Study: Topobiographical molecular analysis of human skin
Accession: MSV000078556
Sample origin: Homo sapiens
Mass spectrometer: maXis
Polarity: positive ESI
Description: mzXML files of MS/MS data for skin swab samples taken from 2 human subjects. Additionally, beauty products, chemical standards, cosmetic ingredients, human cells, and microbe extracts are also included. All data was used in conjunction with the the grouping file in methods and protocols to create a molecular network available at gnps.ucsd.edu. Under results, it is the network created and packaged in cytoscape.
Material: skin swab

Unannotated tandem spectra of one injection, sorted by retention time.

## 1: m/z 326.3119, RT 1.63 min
m/z | rel_int
---: | ---:
309.1492 | 7
304.2980 | 6
303.2914 | 11
286.2868 | 19
285.2771 | 100
267.2736 | 7
251.0589 | 8
182.1616 | 7
171.1778 | 9
137.1379 | 8
133.0892 | 10
123.1191 | 12
115.0805 | 7
109.0990 | 7
98.9808 | 9

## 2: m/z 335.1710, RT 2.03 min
m/z | rel_int
---: | ---:
335.1680 | 100
313.2105 | 5
296.9567 | 7
277.1036 | 6
276.9646 | 5
255.1256 | 6
223.1090 | 6
149.0601 | 6
149.0431 | 6
114.9846 | 6

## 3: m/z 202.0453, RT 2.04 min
m/z | rel_int
---: | ---:
202.0449 | 100
200.1997 | 4
188.0774 | 5
180.9936 | 6
177.9865 | 5
175.0334 | 5
173.1761 | 4
163.9466 | 6
159.9730 | 5
158.9653 | 8
158.1239 | 4
158.0764 | 5
158.0014 | 5
149.0309 | 5
143.9967 | 4
135.9438 | 4
132.0637 | 5
131.0587 | 11
129.0537 | 4
116.9865 | 6
115.9800 | 4
95.0915 | 5

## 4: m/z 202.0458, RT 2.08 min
m/z | rel_int
---: | ---:
202.0436 | 100
200.2012 | 4
178.0661 | 6
177.9865 | 7
175.0330 | 16
170.0674 | 5
163.9436 | 4
160.0120 | 5
159.1406 | 6
157.1554 | 6
156.1476 | 5
144.0063 | 6
132.0630 | 9
131.9746 | 5
131.0615 | 9
128.9522 | 5
123.0983 | 5
105.0322 | 5
104.0483 | 5
103.0772 | 5
92.0492 | 5

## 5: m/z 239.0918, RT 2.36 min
m/z | rel_int
---: | ---:
239.0892 | 100
237.1086 | 5
213.9255 | 5
205.1366 | 8
181.0817 | 7
170.9125 | 8
163.0742 | 12
123.0783 | 8
107.0898 | 8
105.0330 | 7
95.0856 | 7

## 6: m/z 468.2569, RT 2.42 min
m/z | rel_int
---: | ---:
393.1510 | 79
338.1123 | 92
256.1203 | 79
243.0893 | 79
235.9419 | 100
225.1149 | 83
168.0629 | 83

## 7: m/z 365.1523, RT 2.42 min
m/z | rel_int
---: | ---:
363.3222 | 96
345.0939 | 76
340.6762 | 100
258.7904 | 84
243.0986 | 76
235.1364 | 84
234.9961 | 76
231.0508 | 92
211.1023 | 84
177.0566 | 80
171.0841 | 80
162.0732 | 84
108.0218 | 88
91.0523 | 84

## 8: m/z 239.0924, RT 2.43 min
m/z | rel_int
---: | ---:
239.0890 | 100
232.0552 | 6
231.9643 | 7
220.1343 | 5
220.0930 | 6
207.0719 | 6
207.0290 | 7
197.0346 | 6
195.1664 | 6
195.0970 | 6
190.0757 | 6
181.0818 | 7
179.1527 | 7
163.0730 | 6
162.9983 | 5
151.0937 | 6
123.0799 | 6
111.0796 | 6
99.0836 | 7

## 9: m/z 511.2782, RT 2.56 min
m/z | rel_int
---: | ---:
511.2719 | 100
507.5298 | 3
507.4961 | 2
507.2521 | 3
496.2657 | 3
491.2990 | 3
437.2355 | 3
415.1394 | 3
383.1746 | 3
367.0074 | 3
337.1442 | 3
311.1588 | 3
299.3114 | 3
295.1332 | 3
272.0958 | 3
267.1582 | 4
266.1436 | 3
253.0775 | 3
239.0893 | 2
217.0685 | 3
211.0705 | 3
207.1434 | 3
187.0263 | 3
182.0489 | 3
168.0706 | 3
165.1553 | 3

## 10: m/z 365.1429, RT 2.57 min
m/z | rel_int
---: | ---:
310.1601 | 75
309.1386 | 71
286.7134 | 71
243.0919 | 46
193.1055 | 71
178.0925 | 86
171.0971 | 100
158.9649 | 75
103.0549 | 79

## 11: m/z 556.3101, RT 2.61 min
m/z | rel_int
---: | ---:
556.3030 | 100
536.0002 | 15
517.2008 | 17
497.2805 | 13
439.1417 | 12
366.1526 | 13
337.1031 | 19
335.1176 | 14
292.0877 | 15

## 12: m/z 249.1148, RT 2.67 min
m/z | rel_int
---: | ---:
249.1130 | 100
233.0435 | 8
231.1019 | 8
225.9807 | 8
219.1024 | 11
216.0532 | 7
213.1524 | 9
204.0795 | 14
203.9708 | 7
199.0770 | 10
191.0389 | 9
189.0899 | 6
187.0754 | 37
186.0677 | 8
185.0440 | 7
177.0036 | 6
172.0502 | 7
171.0813 | 6
167.9520 | 8
159.0822 | 18
157.0157 | 6
145.0650 | 6
143.0878 | 9
141.0695 | 17
128.0663 | 6
117.9971 | 8
116.0615 | 8
115.0556 | 11

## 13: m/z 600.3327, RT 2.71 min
m/z | rel_int
---: | ---:
600.3278 | 100
598.1924 | 8
597.3484 | 11
580.3523 | 12
570.5299 | 14
545.1724 | 13
528.1411 | 14
515.5969 | 11
476.6787 | 16
431.0385 | 15
400.1794 | 13
323.1219 | 17
303.1451 | 11
282.0900 | 12
281.0758 | 15
267.1544 | 9
265.1035 | 20
263.0326 | 11
237.0732 | 14
227.9216 | 11
226.9771 | 11
224.0869 | 14
173.0531 | 13
163.0390 | 11

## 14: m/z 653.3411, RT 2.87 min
m/z | rel_int
---: | ---:
653.3384 | 100
651.3901 | 10
650.3862 | 9
635.3821 | 12
634.3627 | 8
634.1123 | 10
600.5059 | 8
599.3372 | 7
559.1873 | 9
509.0177 | 7
468.1312 | 7
426.1157 | 9
412.0543 | 8
339.1292 | 8
337.1030 | 18
333.2240 | 7
300.1649 | 7
286.1985 | 8
285.0158 | 7
267.1678 | 6
209.1167 | 8
193.1275 | 8
185.1087 | 7
181.0470 | 7
152.1144 | 8
137.0587 | 7
97.0635 | 10

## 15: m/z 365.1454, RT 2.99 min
m/z | rel_int
---: | ---:
363.1758 | 93
363.1375 | 70
345.1787 | 73
310.1776 | 100
308.0384 | 73
291.0657 | 70
266.1500 | 67
244.1001 | 57
243.1017 | 73
242.1818 | 63
239.1346 | 67
231.1232 | 73
202.1181 | 70
180.0799 | 63
166.0533 | 80
163.0389 | 63
158.0312 | 70
143.1057 | 67
138.1010 | 70

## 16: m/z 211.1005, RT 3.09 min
m/z | rel_int
---: | ---:
167.0077 | 4
159.0651 | 4
150.0653 | 14
149.0607 | 100
127.0872 | 4
123.0805 | 4
116.0657 | 5
109.1017 | 4
106.0375 | 8
105.0342 | 74

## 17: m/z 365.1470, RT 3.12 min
m/z | rel_int
---: | ---:
363.2183 | 56
363.1794 | 65
362.7209 | 47
349.1962 | 100
348.2105 | 65
317.0854 | 56
285.1467 | 76
265.1390 | 56
255.0872 | 59
248.1433 | 53
233.1892 | 74
221.0732 | 56
188.9015 | 56
133.0891 | 71
119.0924 | 65

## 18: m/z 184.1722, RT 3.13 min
m/z | rel_int
---: | ---:
184.1702 | 100
167.1119 | 5
165.0940 | 4
164.1177 | 4
163.9400 | 4
156.1400 | 12
154.0602 | 5
152.0408 | 5
145.9235 | 5
145.1046 | 5
143.9584 | 5
141.9603 | 4
127.0928 | 3
123.0430 | 6
113.9613 | 5
111.0815 | 6
97.9961 | 5

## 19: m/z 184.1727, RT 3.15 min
m/z | rel_int
---: | ---:
184.1700 | 100
180.0158 | 8
177.0618 | 3
173.0609 | 4
163.9376 | 4
163.1176 | 4
159.9698 | 5
157.9913 | 6
156.1400 | 8
149.1376 | 5
145.9763 | 3
145.1033 | 7
141.9588 | 4
137.9866 | 3
137.9679 | 5
131.9722 | 3
131.0898 | 3
127.1131 | 4
125.0981 | 4
125.0558 | 4
121.0990 | 4
115.9758 | 4
113.9634 | 4
109.0677 | 4
108.1003 | 4
105.0339 | 4
101.9494 | 4
95.0507 | 4

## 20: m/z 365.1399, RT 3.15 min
m/z | rel_int
---: | ---:
365.1357 | 100
363.3713 | 7
361.6830 | 8
355.9062 | 7
329.1500 | 7
309.1696 | 5
291.1674 | 9
267.9824 | 7
251.2217 | 8
248.1351 | 6
185.1158 | 8
181.0924 | 8
179.1127 | 10
175.0964 | 7
150.0641 | 8
127.0603 | 7
121.0640 | 7

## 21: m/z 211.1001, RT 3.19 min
m/z | rel_int
---: | ---:
202.0587 | 4
193.1203 | 6
159.0576 | 4
150.0624 | 13
149.0602 | 100
148.9119 | 4
105.0345 | 38

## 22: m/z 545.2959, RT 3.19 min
m/z | rel_int
---: | ---:
543.3021 | 11
542.7425 | 10
527.1724 | 9
527.0084 | 7
511.7531 | 9
509.9826 | 9
507.4917 | 9
492.2875 | 7
491.1677 | 16
489.3013 | 7
415.0584 | 7
393.2061 | 10
343.0994 | 7
339.1366 | 9
338.1089 | 12
337.2537 | 9
337.1049 | 100
275.0289 | 8
239.1408 | 7
233.0770 | 36
232.9889 | 7
223.0613 | 7
221.1531 | 8
199.0604 | 15
185.0831 | 12
150.9641 | 7
149.0591 | 7
123.0474 | 7

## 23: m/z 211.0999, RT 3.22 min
m/z | rel_int
---: | ---:
150.0626 | 13
149.0601 | 100
105.0338 | 45

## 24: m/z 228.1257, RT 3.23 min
m/z | rel_int
---: | ---:
211.0952 | 5
210.1674 | 4
205.9919 | 4
181.9501 | 6
158.1263 | 5
150.0646 | 17
149.0612 | 100
144.0038 | 4
137.0378 | 6
123.1203 | 4
105.0351 | 23
104.9975 | 4
103.0765 | 4

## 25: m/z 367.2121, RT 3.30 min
m/z | rel_int
---: | ---:
367.2083 | 26
365.1919 | 9
365.1365 | 100
350.2021 | 6
309.1726 | 15
293.1370 | 8
291.1539 | 9
289.1458 | 6
261.1015 | 7
251.1261 | 24
249.1432 | 6
234.0888 | 7
165.9688 | 7
157.1005 | 6
138.9763 | 7

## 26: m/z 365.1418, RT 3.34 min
m/z | rel_int
---: | ---:
365.1367 | 100
363.1688 | 7
327.1188 | 7
309.1755 | 14
305.1698 | 9
269.1554 | 7
252.1313 | 7
251.1228 | 16
243.0977 | 5
235.1088 | 7
231.0930 | 8
194.0237 | 8
165.1099 | 8
143.1105 | 8
114.0908 | 7

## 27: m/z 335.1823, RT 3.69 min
m/z | rel_int
---: | ---:
333.1776 | 78
333.1421 | 100
317.1526 | 64
297.2133 | 56
297.0488 | 53
279.1224 | 56
272.1612 | 75
233.1891 | 58
203.0872 | 44
193.1219 | 53
183.0938 | 69
172.0501 | 53
138.0636 | 56
135.0504 | 61
91.0504 | 61

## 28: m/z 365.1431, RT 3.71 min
m/z | rel_int
---: | ---:
363.2164 | 68
363.1739 | 100
349.1943 | 54
327.2230 | 59
326.0696 | 54
289.1355 | 51
243.0984 | 73
238.0751 | 70
234.0734 | 51
225.1087 | 62
213.0913 | 51
207.0975 | 57
167.1027 | 62
166.1353 | 68
109.1009 | 62

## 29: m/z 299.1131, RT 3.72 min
m/z | rel_int
---: | ---:
299.1101 | 100
297.1379 | 10
281.1472 | 7
280.2695 | 7
279.1722 | 7
275.2611 | 14
270.0871 | 9
257.2485 | 46
247.1012 | 8
246.1551 | 9
239.2459 | 10
238.0965 | 7
237.0931 | 5
226.1360 | 8
225.0746 | 9
211.0670 | 6
207.1461 | 7
187.1513 | 7
181.1245 | 8
177.0868 | 8
171.1438 | 8
163.0744 | 7
159.1176 | 8
139.1169 | 8
133.0868 | 7
115.0761 | 10
110.8962 | 8
109.1009 | 8

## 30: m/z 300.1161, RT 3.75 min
m/z | rel_int
---: | ---:
300.1140 | 100
298.0523 | 47
281.1889 | 28
272.0824 | 22
271.0803 | 22
268.0605 | 28
267.1238 | 29
258.2539 | 75
257.2487 | 94
256.9544 | 33
244.9245 | 35
239.2388 | 28
224.0123 | 36
211.0559 | 44
202.9862 | 25
187.9926 | 31
185.9971 | 36
174.9990 | 29
152.1487 | 26
124.0883 | 28
123.1157 | 29
123.0011 | 26

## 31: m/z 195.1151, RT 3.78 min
m/z | rel_int
---: | ---:
195.1157 | 100
193.1236 | 5
179.0994 | 4
177.0893 | 8
176.1503 | 7
175.0464 | 5
174.9544 | 5
165.0531 | 4
157.0207 | 4
155.0142 | 5
153.0685 | 7
151.1083 | 4
151.0557 | 4
139.0527 | 4
135.1078 | 3
135.0573 | 7
125.0351 | 7
124.0485 | 4
123.0456 | 14
121.0487 | 6
106.0388 | 12
105.0343 | 67

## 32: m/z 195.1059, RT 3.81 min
m/z | rel_int
---: | ---:
193.1568 | 6
178.0916 | 4
177.0913 | 9
175.1506 | 6
165.0684 | 4
156.0654 | 5
139.0525 | 10
135.1183 | 18
133.1005 | 6
125.0336 | 6
123.0451 | 39
123.0231 | 4
106.0372 | 15
105.0340 | 100

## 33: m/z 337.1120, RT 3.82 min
m/z | rel_int
---: | ---:
335.2220 | 37
335.1819 | 100
335.1526 | 27
331.2163 | 24
317.2164 | 24
315.0354 | 24
314.0643 | 26
297.0743 | 17
294.9179 | 26
290.2691 | 27
277.1722 | 44
254.9887 | 28
251.1583 | 24
197.0121 | 24
173.1236 | 26
168.0705 | 26
150.9812 | 31
139.0747 | 26
119.0859 | 27
107.0506 | 24
105.0361 | 27

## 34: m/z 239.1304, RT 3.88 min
m/z | rel_int
---: | ---:
229.0966 | 5
208.0772 | 5
180.0719 | 5
165.0838 | 4
164.1323 | 5
164.0786 | 15
163.0764 | 100
162.0757 | 5
145.0698 | 6
121.0662 | 4
107.0383 | 4
105.0337 | 54

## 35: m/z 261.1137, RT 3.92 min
m/z | rel_int
---: | ---:
261.1108 | 100
225.1655 | 3
195.1470 | 3
172.0293 | 3
161.1254 | 3
149.0963 | 3
124.8825 | 3
102.9661 | 3

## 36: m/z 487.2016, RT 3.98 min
m/z | rel_int
---: | ---:
448.1868 | 8
447.1666 | 5
427.2698 | 7
326.1454 | 28
325.1422 | 100
308.1745 | 9
292.1080 | 7
274.1131 | 8
261.1368 | 7
261.1078 | 8
247.1325 | 7
227.1328 | 8
217.0831 | 7
191.0756 | 6
183.1127 | 7
179.0651 | 7
178.9957 | 7
178.0606 | 7
167.0746 | 8
149.0595 | 8
147.0376 | 8
146.0403 | 8
138.0170 | 7
131.0511 | 8
125.0892 | 10
117.0617 | 7
103.0730 | 7

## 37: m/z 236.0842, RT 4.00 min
m/z | rel_int
---: | ---:
234.1282 | 4
229.0809 | 4
219.2090 | 5
219.1884 | 4
214.0880 | 4
213.0362 | 5
212.9840 | 4
163.0757 | 100
155.0714 | 6
137.1331 | 4
117.0918 | 4
105.0339 | 35

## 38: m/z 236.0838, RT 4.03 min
m/z | rel_int
---: | ---:
236.0817 | 12
163.0757 | 100
117.0922 | 11
105.0337 | 18

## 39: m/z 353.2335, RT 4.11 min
m/z | rel_int
---: | ---:
353.2306 | 100
351.3228 | 3
351.2152 | 5
350.2057 | 5
345.2010 | 3
339.0342 | 3
306.1814 | 3
293.1692 | 3
240.2027 | 3
236.0182 | 4
198.1048 | 3
185.1117 | 3
178.1190 | 3
165.1272 | 3
165.0889 | 3
163.9770 | 4
156.0953 | 3
139.1052 | 3
135.1175 | 3
133.1006 | 3

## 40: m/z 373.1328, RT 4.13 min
m/z | rel_int
---: | ---:
344.1563 | 31
344.0826 | 56
343.0844 | 61
342.6715 | 35
342.0719 | 50
327.0451 | 100
315.0817 | 40
298.0400 | 40
287.1949 | 31
287.0905 | 34
285.0391 | 24
281.0406 | 29
271.0590 | 29
267.1597 | 42
254.0499 | 32
249.0803 | 34
241.0834 | 32
203.0717 | 35
199.0293 | 31
190.8988 | 37
179.0024 | 29
165.0991 | 42
163.0770 | 37
153.0171 | 90
148.0530 | 24
138.0730 | 39
125.0492 | 32
109.0989 | 34

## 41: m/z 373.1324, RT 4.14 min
m/z | rel_int
---: | ---:
373.1289 | 100
356.2776 | 3
356.1876 | 3
354.2354 | 3
343.0790 | 5
328.0533 | 4
327.0481 | 7
317.2130 | 3
315.0891 | 3
314.0376 | 3
299.0550 | 7
298.0426 | 4
275.1640 | 3
271.0670 | 3
257.0820 | 3
255.1190 | 3
244.0356 | 3
235.0753 | 3
205.0854 | 3
195.9838 | 3
171.0242 | 3
153.0187 | 12
151.1156 | 3
125.0981 | 3
125.0224 | 3
120.0947 | 3
99.0756 | 3
91.0561 | 3

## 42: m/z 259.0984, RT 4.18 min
m/z | rel_int
---: | ---:
259.0964 | 100
257.2468 | 90
257.2096 | 52
257.1230 | 31
240.2304 | 48
231.1324 | 50
227.1658 | 60
193.1386 | 48
167.1465 | 52
158.0113 | 48
140.0847 | 64
113.0590 | 50
103.0710 | 55
101.9498 | 52
93.0724 | 52

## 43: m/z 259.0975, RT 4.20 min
m/z | rel_int
---: | ---:
259.0950 | 100
257.2481 | 32
226.0853 | 12
173.1526 | 8
149.1303 | 16
136.1223 | 13
104.0806 | 13

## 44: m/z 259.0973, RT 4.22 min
m/z | rel_int
---: | ---:
259.0951 | 100
257.2473 | 9
241.1434 | 13
197.0205 | 14
177.1650 | 12
162.0706 | 16
137.0587 | 14
133.1029 | 12
131.1080 | 14
111.0848 | 12
103.0741 | 13
101.0664 | 19

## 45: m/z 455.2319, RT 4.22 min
m/z | rel_int
---: | ---:
453.2895 | 36
453.2116 | 54
452.2398 | 41
383.1667 | 64
303.2839 | 49
297.0455 | 49
284.1539 | 49
272.2203 | 49
267.1189 | 67
238.1487 | 49
235.1850 | 51
235.1515 | 51
212.0889 | 46
189.0981 | 41
151.0716 | 51
133.0868 | 59
121.0422 | 62
107.0877 | 100

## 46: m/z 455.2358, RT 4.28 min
m/z | rel_int
---: | ---:
452.3419 | 87
451.9741 | 77
425.7462 | 61
414.8354 | 81
409.1293 | 64
401.1809 | 71
400.1131 | 64
390.1133 | 64
371.0861 | 61
366.9271 | 64
320.0525 | 55
309.2188 | 71
295.1876 | 61
287.0836 | 61
285.1130 | 61
280.1862 | 68
277.1429 | 64
275.1672 | 64
270.1183 | 81
231.0808 | 100
205.1223 | 61
202.1604 | 71
181.0522 | 71
168.1168 | 74
123.0518 | 74
121.0990 | 68

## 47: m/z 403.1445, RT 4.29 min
m/z | rel_int
---: | ---:
388.1165 | 56
383.0576 | 47
382.2914 | 34
373.0927 | 52
358.0676 | 56
355.0807 | 34
343.0464 | 45
341.0613 | 55
329.0669 | 71
327.0780 | 82
327.0608 | 45
317.0995 | 35
302.0657 | 58
301.0724 | 98
287.0592 | 42
283.1493 | 35
272.0529 | 34
271.0599 | 100
259.0662 | 34
256.0692 | 55
253.0495 | 35
249.1116 | 37
243.0628 | 37
239.0700 | 39
231.1213 | 39
195.0302 | 34
135.0457 | 40
133.0638 | 39

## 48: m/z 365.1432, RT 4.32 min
m/z | rel_int
---: | ---:
363.2092 | 100
363.1838 | 61
349.1870 | 65
345.1982 | 84
345.1603 | 61
341.1790 | 68
286.1347 | 74
255.0619 | 61
247.1732 | 65
243.1031 | 45
233.0709 | 65
233.0405 | 71
219.0943 | 65
212.0711 | 65
201.0806 | 61
191.1049 | 65
182.1079 | 61
165.0761 | 61
145.1225 | 74
121.0641 | 65
115.0527 | 61

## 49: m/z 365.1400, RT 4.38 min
m/z | rel_int
---: | ---:
365.1367 | 100
363.2122 | 8
363.1781 | 7
347.1837 | 10
347.1429 | 9
325.0366 | 8
316.2435 | 8
308.0837 | 7
250.1452 | 7
243.0985 | 16
219.0980 | 8
160.9538 | 9
141.0700 | 8
105.0382 | 9

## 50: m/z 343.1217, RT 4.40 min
m/z | rel_int
---: | ---:
343.1181 | 100
341.1951 | 1
328.0945 | 2
313.0696 | 7
309.2224 | 1
304.0664 | 1
294.2151 | 1
286.0747 | 1
285.0780 | 6
271.0571 | 1
270.0524 | 3
266.0742 | 1
242.0555 | 2
240.2326 | 1
239.0688 | 1
199.0251 | 2
182.0147 | 1
181.0148 | 4
178.9993 | 1
164.0796 | 2
163.0753 | 10
153.0174 | 11
138.0403 | 1
136.0759 | 1
133.0648 | 3
125.0244 | 3
114.0335 | 1
105.0340 | 3

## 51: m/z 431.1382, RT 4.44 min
m/z | rel_int
---: | ---:
431.1343 | 100
401.0906 | 13
386.0558 | 4
385.0565 | 4
373.0971 | 3
371.0405 | 5
367.0339 | 4
365.1423 | 3
358.0707 | 4
357.0563 | 6
353.0304 | 4
343.0454 | 9
341.0654 | 6
340.0645 | 5
331.0644 | 5
329.0666 | 8
328.0219 | 5
302.0796 | 5
287.0579 | 13
229.0935 | 3
215.0753 | 3
203.0708 | 6
191.0733 | 4
168.0061 | 4
155.0958 | 4
149.0987 | 4
123.1158 | 3
120.0816 | 4
